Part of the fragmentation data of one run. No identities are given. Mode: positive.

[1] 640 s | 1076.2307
87.0445,10%
117.0924,5%
207.0629,3%
337.1035,4%
534.3364,4%
719.5008,4%
882.5950,5%
1023.4509,4%
1047.7366,7%
1048.2285,3%
1048.7222,6%
1053.2656,4%
1053.6979,4%
1073.2502,13%
1073.6866,4%
1073.7657,17%
1074.2743,11%
1076.2302,100%

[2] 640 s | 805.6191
117.0929,4%
283.2628,8%
284.2662,4%
337.1037,6%
621.4155,5%
699.9987,4%
706.4847,5%
759.5301,6%
802.2102,10%
802.5609,13%
802.6201,5%
802.7736,4%
802.8946,64%
803.2220,100%
803.5562,65%
803.8936,32%
805.6180,35%

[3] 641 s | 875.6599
87.0424,3%
309.2784,4%
315.2017,2%
337.1051,3%
559.5234,4%
560.5213,2%
821.5429,2%
821.8874,3%
822.2371,3%
871.7234,3%
872.5781,12%
872.7266,2%
873.0784,18%
873.1318,5%
873.5948,14%
873.7004,3%
874.0993,8%
875.6611,100%

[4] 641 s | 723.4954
81.0301,24%
87.0449,51%
157.1203,15%
200.1209,14%
229.1423,24%
258.1634,15%
274.1849,11%
337.1036,13%
342.7339,12%
583.3920,15%
685.4365,66%
686.4377,34%
704.4641,14%
706.4832,17%
720.6465,14%
721.5048,29%
721.8550,18%
723.4981,100%

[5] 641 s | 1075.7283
87.0425,22%
117.0708,4%
203.1254,5%
312.2007,4%
477.8078,3%
698.4356,3%
749.4947,4%
839.6763,3%
1003.7509,3%
1031.2255,3%
1047.7284,9%
1048.7249,4%
1052.7034,3%
1053.7323,6%
1073.2460,24%
1073.7556,26%
1074.1836,4%
1075.7257,100%

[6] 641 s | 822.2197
87.0434,17%
99.0800,7%
233.1762,6%
331.2332,6%
345.7277,6%
373.2414,6%
475.2854,9%
599.5458,6%
706.4849,6%
763.4759,9%
786.8834,6%
818.5844,10%
818.8812,7%
819.5908,13%
819.8886,35%
820.2302,40%
820.5679,43%
822.2280,100%

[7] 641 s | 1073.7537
81.0287,23%
87.0453,33%
115.0749,20%
180.0762,12%
457.2754,18%
526.3533,14%
705.4589,12%
737.4700,13%
765.4976,12%
803.8866,16%
839.0142,13%
868.0082,14%
871.6595,14%
882.5895,14%
1052.7180,22%
1053.7363,14%
1071.2886,16%
1073.7557,100%

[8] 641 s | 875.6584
309.2788,5%
310.2767,2%
559.5115,6%
788.0344,2%
821.5534,2%
822.5389,2%
871.6157,3%
871.7192,3%
872.5738,18%
872.6997,3%
873.0804,16%
873.4293,2%
873.5951,13%
873.7146,2%
873.7770,2%
874.0209,2%
874.1025,6%
875.6561,100%

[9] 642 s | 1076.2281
87.0447,7%
200.1197,3%
233.1680,3%
311.1858,3%
362.9111,3%
1047.7277,4%
1048.2532,4%
1049.2341,3%
1052.7207,4%
1053.2375,6%
1053.7173,4%
1067.8542,3%
1072.3066,4%
1073.2449,17%
1073.3816,3%
1073.7448,16%
1074.2556,11%
1076.2238,100%

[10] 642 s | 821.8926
87.0437,8%
162.9976,6%
187.0334,6%
203.1304,9%
261.1699,5%
276.9526,6%
315.2082,9%
365.2221,6%
429.2835,5%
706.4784,6%
787.5631,10%
803.2217,8%
818.5899,6%
818.9171,7%
819.5884,9%
819.9033,14%
820.2300,20%
821.8848,100%

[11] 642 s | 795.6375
157.1221,12%
309.2846,9%
349.2634,9%
447.2925,10%
485.2935,7%
486.2971,7%
532.3690,9%
662.5604,8%
706.7914,8%
747.4896,16%
748.4970,18%
791.5667,11%
792.0350,18%
792.5654,17%
793.3687,8%
793.4937,100%
793.5891,11%
795.6335,94%

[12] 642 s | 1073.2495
81.0272,33%
87.0444,45%
203.1299,71%
417.2443,33%
590.3677,26%
753.4681,26%
758.8411,25%
762.5081,27%
765.4962,25%
932.1929,24%
1052.7305,32%
1053.2135,56%
1069.1858,39%
1069.6674,25%
1070.1812,28%
1070.7787,51%
1071.2769,32%
1073.2469,100%

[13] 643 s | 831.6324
85.0954,5%
109.1002,4%
166.0987,5%
238.1412,4%
309.2817,13%
547.4193,5%
549.3881,6%
559.5204,8%
560.5595,7%
619.4473,4%
695.4592,5%
760.7130,5%
763.6004,5%
801.1968,5%
828.5463,12%
829.0447,6%
829.5167,5%
831.6343,100%

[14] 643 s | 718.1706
81.0304,34%
87.0439,26%
99.0798,18%
117.0919,22%
200.1255,23%
233.1731,28%
247.8221,14%
283.2765,14%
287.1798,18%
337.1020,34%
389.2477,15%
445.2695,16%
505.3445,16%
525.3515,14%
715.4821,28%
715.8218,44%
716.1513,100%
716.4850,14%

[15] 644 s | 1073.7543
87.0417,100%
99.0771,33%
255.1603,22%
292.2188,21%
329.2027,23%
689.3260,24%
747.5165,20%
823.5887,25%
838.9075,25%
911.6273,30%
939.6320,23%
1052.6940,23%
1053.2212,30%
1053.7255,39%
1070.7628,82%
1071.2915,26%
1071.7649,25%
1073.7554,85%

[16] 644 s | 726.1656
81.0299,5%
87.0436,14%
99.0825,5%
117.0905,7%
186.1223,4%
233.1731,5%
273.1955,5%
685.4376,30%
686.4456,9%
706.1444,10%
706.4841,10%
723.1626,20%
723.5040,26%
723.8393,37%
724.1760,15%
724.2336,6%
724.5138,11%
726.1665,100%

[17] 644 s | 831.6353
157.1232,2%
166.0980,3%
307.2679,2%
309.2801,7%
487.1854,2%
498.5728,2%
706.4866,3%
725.1413,3%
765.4308,2%
796.7931,2%
827.6665,2%
828.5480,5%
828.5986,4%
829.0475,3%
829.5123,4%
829.6289,3%
830.0643,3%
831.6313,100%

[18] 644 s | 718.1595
77.0580,15%
81.0310,37%
87.0444,70%
99.0802,18%
117.0907,42%
175.1344,19%
186.1251,23%
203.1313,16%
233.1719,22%
247.8295,19%
283.2630,23%
342.2368,17%
389.2601,17%
715.1031,20%
715.4865,47%
715.8203,100%
716.4893,20%
716.5493,19%

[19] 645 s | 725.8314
87.0425,7%
101.0977,3%
117.0924,6%
175.1332,5%
438.2862,2%
467.8152,2%
685.4365,12%
686.4382,8%
706.1486,4%
706.8271,3%
718.4968,2%
722.5123,3%
723.1675,12%
723.5002,14%
723.8353,15%
724.1761,14%
724.2534,3%
725.8320,100%

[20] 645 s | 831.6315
117.0950,3%
166.1008,2%
233.2972,2%
271.1166,2%
309.2766,6%
310.2863,3%
365.1374,2%
725.4102,2%
766.5778,2%
784.2017,2%
827.6232,2%
828.6315,2%
828.6873,2%
829.0888,2%
829.1522,2%
829.5718,3%
829.6765,2%
831.6376,100%

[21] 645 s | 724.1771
87.0440,63%
115.0737,19%
117.0903,48%
186.1232,18%
200.1227,16%
248.1668,15%
325.2224,15%
409.2672,17%
447.2963,22%
467.3145,18%
505.3370,15%
679.4574,17%
685.4349,100%
686.4393,34%
706.1549,19%
721.4979,23%
722.5374,22%
724.1821,57%

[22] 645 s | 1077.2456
87.0434,8%
415.2353,4%
417.2423,5%
737.4996,5%
1048.2576,4%
1052.7189,7%
1053.2214,11%
1073.2496,12%
1073.7523,15%
1074.2264,12%
1074.4380,4%
1074.7637,8%
1075.2418,7%
1075.3018,7%
1075.6292,5%
1075.7258,95%
1077.2467,100%

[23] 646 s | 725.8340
87.0437,5%
175.1333,2%
203.1292,2%
325.2223,3%
344.8979,2%
438.2925,2%
496.3296,2%
525.3489,3%
563.3783,2%
679.4581,2%
685.4364,9%
686.4362,5%
706.4835,5%
723.1677,5%
723.4985,13%
723.8416,11%
724.1754,10%
725.8339,100%

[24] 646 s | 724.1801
87.0445,82%
175.1357,26%
186.1228,25%
267.1750,30%
313.1967,22%
344.9019,29%
438.2895,24%
525.3566,24%
679.4564,29%
685.4313,100%
686.4379,23%
687.4412,25%
706.1563,21%
718.5082,30%
721.4888,23%
721.5789,29%
724.1837,79%

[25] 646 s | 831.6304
99.0793,3%
199.1319,4%
309.2799,3%
363.2390,3%
470.0326,3%
706.8054,4%
725.1413,3%
754.0242,3%
763.5999,4%
827.6654,6%
828.4199,3%
828.5692,6%
829.0394,4%
829.4897,4%
829.6083,3%
829.6862,6%
829.9220,3%
831.6356,100%

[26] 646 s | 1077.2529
81.0314,4%
87.0415,6%
1053.2224,6%
1073.2379,14%
1073.7542,13%
1074.2587,18%
1074.7728,6%
1075.2825,8%
1075.7239,92%
1077.2507,100%

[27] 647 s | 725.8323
87.0435,4%
157.1242,2%
175.1339,3%
186.1231,2%
215.1482,2%
244.1670,2%
505.3287,2%
554.3746,2%
679.4643,4%
685.4382,5%
686.4384,5%
687.4423,2%
723.1662,6%
723.5001,9%
723.8426,12%
724.1819,9%
724.2566,2%
725.8323,100%

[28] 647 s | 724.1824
87.0439,58%
117.0914,36%
186.1277,22%
273.1885,29%
291.2204,21%
305.8760,25%
315.2034,20%
325.2237,32%
383.2637,27%
409.2596,25%
438.2906,41%
447.2953,34%
467.3150,27%
496.3253,23%
679.4637,30%
685.4344,69%
686.4371,35%
724.1807,100%

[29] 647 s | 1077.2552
87.0424,5%
186.1249,3%
371.2430,3%
621.4210,4%
622.4135,3%
796.5418,4%
853.5816,4%
1052.7075,5%
1053.2344,5%
1073.2576,7%
1073.7502,5%
1074.2538,11%
1074.7614,12%
1075.2426,3%
1075.2877,6%
1075.6219,3%
1075.7275,56%
1077.2485,100%

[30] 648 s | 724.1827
81.0319,39%
87.0448,62%
99.0803,33%
117.0906,24%
175.1327,41%
186.1254,22%
233.1736,23%
267.1759,23%
306.2097,24%
447.2906,32%
505.3338,23%
525.3507,22%
554.3687,22%
621.4163,24%
679.4650,21%
685.4376,74%
686.4396,25%
724.1820,100%

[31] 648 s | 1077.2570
87.0441,6%
117.0878,3%
203.1250,3%
679.4664,7%
795.5507,3%
853.5911,6%
911.6388,3%
1027.7236,3%
1052.7393,3%
1054.2230,3%
1073.2614,7%
1073.7532,10%
1074.2682,6%
1074.7804,11%
1075.2917,12%
1075.6008,4%
1075.7343,41%
1077.2493,100%

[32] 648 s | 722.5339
81.0309,87%
87.0428,50%
99.0802,81%
117.0893,100%
233.1721,48%
267.1716,56%
325.2190,75%
351.2262,45%
389.2518,92%
438.2873,63%
447.2834,55%
467.3187,52%
496.3250,72%
505.3368,50%
554.3743,55%
621.4225,61%
679.4629,72%
685.4393,99%

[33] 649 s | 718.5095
115.0777,27%
117.0914,100%
157.1208,29%
175.1326,33%
233.1781,34%
305.8756,40%
306.2062,34%
380.2440,23%
389.2556,24%
447.2933,24%
496.3349,26%
505.3361,33%
525.3535,38%
525.8618,27%
583.3969,30%
612.4304,24%
622.4210,34%
715.5023,26%

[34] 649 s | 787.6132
87.0469,7%
118.9112,7%
124.0875,8%
309.2777,8%
337.1047,7%
644.9763,6%
725.8229,9%
762.5128,6%
763.5172,8%
783.5457,19%
783.8307,7%
784.6284,7%
785.4224,6%
785.5157,48%
785.5820,8%
785.9032,7%
786.0211,51%
787.6068,100%

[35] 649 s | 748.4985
293.6968,14%
351.2226,18%
365.1306,28%
676.5795,32%
677.5878,37%
713.8492,14%
725.1697,17%
725.5066,85%
725.8337,100%
726.1683,61%
726.4775,26%
744.4965,28%
744.8364,46%
745.1657,23%
745.4176,13%
745.5240,23%
745.5800,14%
748.4990,14%

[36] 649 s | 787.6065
87.0441,4%
99.0821,4%
124.0848,7%
166.1340,4%
184.8893,4%
309.2661,4%
337.1049,10%
445.2413,4%
699.9830,4%
756.4997,5%
783.5476,4%
783.8560,4%
784.0560,6%
784.2031,6%
784.5370,4%
785.5128,39%
786.0140,33%
787.6060,100%

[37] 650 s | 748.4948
337.1022,13%
615.5886,14%
676.5778,33%
677.5959,15%
678.5895,24%
685.4416,15%
698.5789,14%
725.4932,100%
725.8283,96%
726.1763,75%
726.5086,36%
744.5063,16%
744.8403,46%
745.1457,25%
745.4621,18%
745.5190,40%
745.8356,17%
748.4916,16%

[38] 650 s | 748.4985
250.7823,6%
255.1549,6%
365.1411,7%
615.5738,13%
677.5790,14%
725.1586,12%
725.4951,35%
725.8358,100%
726.1730,59%
726.5013,34%
727.1674,8%
744.4995,19%
744.7798,8%
744.8334,19%
745.1765,31%
745.4167,13%
745.5101,31%
748.4966,25%

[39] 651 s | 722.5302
99.0783,40%
117.0910,100%
175.1311,43%
233.1749,61%
244.1703,40%
305.8741,46%
325.2211,45%
331.2107,46%
389.2516,66%
409.2654,78%
447.2927,44%
467.3124,100%
505.3371,40%
525.3468,54%
563.3855,49%
583.3886,39%
621.4192,53%
679.4639,86%

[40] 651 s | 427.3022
90.9796,6%
101.0669,7%
172.0048,6%
191.0892,6%
212.9898,5%
217.0374,5%
218.1173,9%
222.9732,4%
226.9527,5%
290.1517,4%
290.9690,8%
298.9457,4%
311.1856,5%
360.1741,5%
386.9759,10%
424.4616,7%
425.4261,5%
427.3035,100%

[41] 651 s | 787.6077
90.9762,6%
123.0562,6%
125.0847,7%
155.0672,6%
242.2805,12%
281.1904,6%
309.2760,5%
727.1852,5%
783.9026,7%
784.5304,6%
784.6041,6%
784.8680,7%
785.0538,6%
785.5172,72%
785.6396,11%
786.0212,44%
786.0836,12%
787.6028,100%

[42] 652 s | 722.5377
87.0442,60%
117.0907,71%
157.1217,42%
175.1329,47%
233.1728,52%
244.1638,45%
267.1819,49%
363.9160,43%
389.2516,64%
438.2911,96%
447.2954,100%
467.3111,49%
496.3296,43%
505.3385,62%
525.3542,47%
554.3704,61%
621.4182,69%
679.4609,82%

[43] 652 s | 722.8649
87.0442,69%
99.0807,75%
101.0947,47%
117.0904,100%
175.1310,95%
233.1725,52%
273.1872,59%
305.8713,65%
325.2186,60%
344.9038,52%
447.2912,55%
467.3089,99%
496.3303,62%
505.3340,54%
525.3542,66%
621.4130,62%
679.4675,53%
685.4340,82%

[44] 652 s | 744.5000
81.0307,20%
87.0432,32%
226.9557,15%
309.2808,13%
337.1124,17%
365.1276,11%
432.2979,11%
606.0302,11%
676.5904,22%
677.5794,11%
725.4934,90%
725.8335,83%
726.1743,48%
726.5020,37%
741.1650,11%
742.5002,11%
742.8503,32%
744.4999,100%

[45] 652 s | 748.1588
337.1133,12%
615.5797,19%
725.4979,100%
725.8340,83%
726.1664,69%
726.4839,13%
726.8416,23%
744.1674,22%
744.4988,73%
744.5880,9%
744.7692,12%
744.8365,63%
745.1676,29%
745.4929,16%
745.5599,13%
745.8181,14%
746.4182,9%
746.5444,9%

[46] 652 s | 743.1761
81.0285,11%
87.0448,29%
203.1282,9%
365.1553,10%
517.4507,9%
676.5766,18%
691.2974,10%
725.5112,35%
725.8328,100%
725.9208,10%
726.1673,22%
726.4911,21%
739.2516,9%
740.1585,9%
740.6233,9%
741.2132,11%
741.5065,27%
741.5622,15%

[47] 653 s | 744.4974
81.0329,7%
87.0420,7%
334.6537,5%
337.1053,15%
724.8204,6%
725.1598,6%
725.4963,70%
725.6496,6%
725.8315,65%
726.1627,43%
726.4979,12%
740.8529,5%
741.1724,10%
741.4947,11%
742.5105,33%
742.8463,41%
742.9902,9%
744.4933,100%

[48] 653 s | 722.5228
99.0801,54%
117.0909,89%
175.1316,54%
215.1455,69%
286.8617,56%
305.8727,67%
344.9011,54%
380.2415,60%
389.2545,67%
409.2666,68%
438.2874,100%
447.2946,92%
467.3102,67%
467.8070,52%
505.3341,97%
621.4152,80%
679.4577,68%
685.4334,53%

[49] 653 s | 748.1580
309.2809,12%
615.5801,12%
725.5001,92%
725.7689,10%
725.8351,100%
726.1668,59%
726.5032,34%
726.8425,12%
744.1616,21%
744.3924,10%
744.4951,35%
744.5737,9%
744.8304,64%
745.1642,32%
745.5198,12%
745.6175,8%
745.8599,10%
746.6390,7%

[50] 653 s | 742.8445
87.0442,100%
99.0803,33%
203.1284,56%
226.9494,40%
270.1454,33%
627.3888,38%
676.6177,40%
725.4854,85%
725.7740,40%
725.8273,86%
726.1659,69%
726.4908,50%
739.5061,60%
740.1704,40%
740.5187,33%
740.5885,33%
741.1726,62%
742.8448,100%

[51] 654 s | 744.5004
87.0447,16%
117.0894,4%
186.1219,4%
203.1295,4%
229.1400,4%
530.3375,4%
725.4977,39%
725.8361,44%
726.1766,29%
726.4987,7%
729.1606,4%
740.8337,4%
741.1939,4%
741.4646,4%
741.5464,4%
742.5146,24%
742.8399,38%
744.5002,100%

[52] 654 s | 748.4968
123.0904,7%
226.9529,8%
269.8300,9%
615.5862,16%
616.5852,10%
725.4975,81%
725.8298,100%
726.1648,81%
726.4988,41%
726.8425,8%
744.4922,41%
744.8287,73%
745.1727,45%
745.4268,20%
745.5150,26%
745.5840,11%
745.8177,10%
748.4955,16%

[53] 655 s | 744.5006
87.0450,14%
101.0963,6%
200.1232,4%
233.1737,4%
295.8447,4%
315.2083,5%
362.9296,6%
724.7941,6%
725.4977,31%
725.8310,34%
726.1705,27%
726.5113,7%
741.2114,6%
741.9869,5%
742.5068,16%
742.8430,31%
742.9990,4%
744.4976,100%

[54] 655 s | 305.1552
113.0595,3%
133.9836,6%
145.0846,4%
145.9927,7%
158.9689,6%
212.2151,4%
213.2461,3%
240.2810,3%
245.1485,4%
268.2612,4%
303.1319,10%
305.1576,100%

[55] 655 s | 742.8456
87.0425,33%
145.0837,18%
175.1333,17%
247.1576,15%
258.1655,23%
271.1510,16%
377.9216,15%
466.2979,19%
467.3029,15%
649.4132,15%
725.4921,70%
725.5627,18%
725.8314,54%
739.6100,18%
739.9976,17%
740.8380,16%
741.1714,21%
742.8549,100%

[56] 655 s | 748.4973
175.1364,8%
357.1863,14%
568.8887,8%
589.3576,10%
725.5029,88%
725.8355,85%
726.1686,55%
726.5048,50%
726.8454,29%
744.4958,96%
744.5859,25%
744.8338,98%
745.1669,100%
745.4971,35%
745.5873,11%
745.8536,11%
746.1633,8%
746.5458,10%

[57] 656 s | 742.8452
81.0315,13%
87.0446,48%
117.0926,16%
200.1215,20%
226.9513,11%
258.1635,14%
287.1806,16%
315.2082,12%
337.1035,18%
445.2798,12%
676.5831,16%
725.4891,53%
725.8284,35%
739.5049,16%
739.5961,18%
740.8502,15%
741.1903,26%
742.8448,100%

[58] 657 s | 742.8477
81.0316,47%
87.0441,71%
99.0782,18%
200.1184,29%
203.1279,50%
226.9525,19%
229.1398,18%
258.1711,25%
510.3225,21%
725.4944,74%
725.8297,33%
726.1730,31%
739.2491,18%
739.5042,28%
739.5987,19%
740.5231,18%
741.1966,51%
742.8496,100%

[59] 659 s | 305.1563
90.9757,2%
91.0592,3%
113.0616,6%
146.9776,2%
151.1112,1%
212.2321,3%
217.0102,1%
221.0406,3%
235.9738,2%
236.9955,2%
274.1050,2%
303.1405,2%
303.1820,2%
303.2621,1%
305.1581,100%

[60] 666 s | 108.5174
78.0006,13%
86.0038,22%
87.0043,100%
95.0091,11%
96.0092,27%
97.0092,5%
98.0158,7%
99.9476,6%
104.9891,5%

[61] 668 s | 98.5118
77.9998,4%
80.9732,6%
86.0070,6%
87.0036,100%
88.0061,9%
90.9482,10%
96.0101,72%
97.0103,29%

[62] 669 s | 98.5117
87.0039,100%
88.0033,8%
90.9477,12%
95.0112,5%
96.0092,82%
97.0092,28%

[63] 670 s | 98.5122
86.0068,8%
87.0039,79%
88.0050,5%
90.9476,6%
95.0105,5%
96.0085,100%
97.0093,17%

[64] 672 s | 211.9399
84.9593,17%
102.9751,8%
105.0328,26%
108.0876,5%
143.9941,6%
149.0595,50%
150.0556,6%
162.8982,5%
170.9170,17%
171.9370,6%
184.9306,5%
188.9260,31%
189.9258,5%
193.8941,6%
193.9272,29%
195.1237,5%
206.9414,7%
211.9395,100%

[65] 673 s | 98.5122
77.9975,14%
86.0047,11%
87.0044,100%
88.0048,5%
90.9475,8%
94.0492,4%
96.0087,68%
96.0510,4%
97.0116,4%

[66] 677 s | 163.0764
84.9583,8%
97.9631,12%
105.0327,55%
106.0369,7%
116.9677,6%
117.9580,7%
121.9697,8%
128.0802,5%
134.9656,8%
137.9838,9%
139.0103,7%
139.0344,9%
139.9879,6%
140.9667,7%
144.0072,10%
150.1539,4%
159.9697,4%
163.0756,100%

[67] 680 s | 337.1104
83.0861,9%
98.9826,24%
232.8695,7%
250.8822,25%
257.9033,7%
268.8942,12%
271.8600,6%
275.8972,6%
279.8460,7%
280.9063,10%
281.8674,6%
288.8834,15%
310.2661,6%
312.3541,7%
312.8416,13%
313.8293,9%
322.7319,7%
330.8481,100%

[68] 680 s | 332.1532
105.0314,4%
149.0592,100%
150.0634,13%
268.8908,18%

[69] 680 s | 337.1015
98.9843,3%
250.8795,1%
264.8853,1%
265.8861,1%
268.8894,2%
270.8410,1%
270.8951,1%
272.0382,1%
272.8604,1%
288.8906,1%
289.8755,1%
294.8289,1%
296.8652,2%
312.8354,5%
314.8690,2%
330.8466,14%
331.8448,2%
337.1054,100%

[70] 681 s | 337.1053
98.9824,5%
232.8708,2%
242.8596,1%
250.8593,1%
250.8839,1%
261.8632,1%
274.0952,1%
275.8664,1%
279.8787,1%
281.9061,1%
312.8405,1%
314.8710,2%
315.3550,1%
320.8963,1%
322.1027,1%
330.8495,11%
334.0687,1%
337.1037,100%

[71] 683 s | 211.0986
84.9569,6%
95.0486,4%
105.0346,44%
149.0593,100%
150.0582,7%
164.1105,4%
165.2166,5%
170.1103,4%
170.9125,6%
175.0754,5%
184.1056,7%
188.9210,5%
193.9292,4%
204.9720,5%

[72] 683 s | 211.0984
102.9597,5%
105.0337,53%
137.0941,6%
149.0581,100%
150.0634,17%
150.9075,5%
151.0467,8%
158.9856,5%
170.9096,8%
170.9687,5%
182.9147,7%
184.0461,7%
184.9132,5%
186.9699,5%
188.9209,14%
193.9323,10%
195.1240,6%
211.0964,6%

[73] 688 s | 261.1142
105.0362,13%
136.9324,8%
143.0695,6%
176.0988,8%
188.0100,7%
215.0244,6%
220.9180,9%
227.0388,5%
236.9316,6%
255.8858,9%
258.8883,6%
261.1104,100%

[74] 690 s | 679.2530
225.1810,8%
307.0952,9%
334.2034,8%
337.1046,61%
364.8598,12%
365.1382,100%
366.1360,29%
367.1337,8%
472.7162,9%
473.0223,7%
522.6910,8%
539.3677,7%
549.7001,7%
568.1741,8%
579.4130,7%
596.2687,8%
611.5950,9%
677.2649,7%

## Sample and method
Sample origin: Homo sapiens
Mass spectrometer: maXis
Run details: material: feces
Project: Danone fermentation study
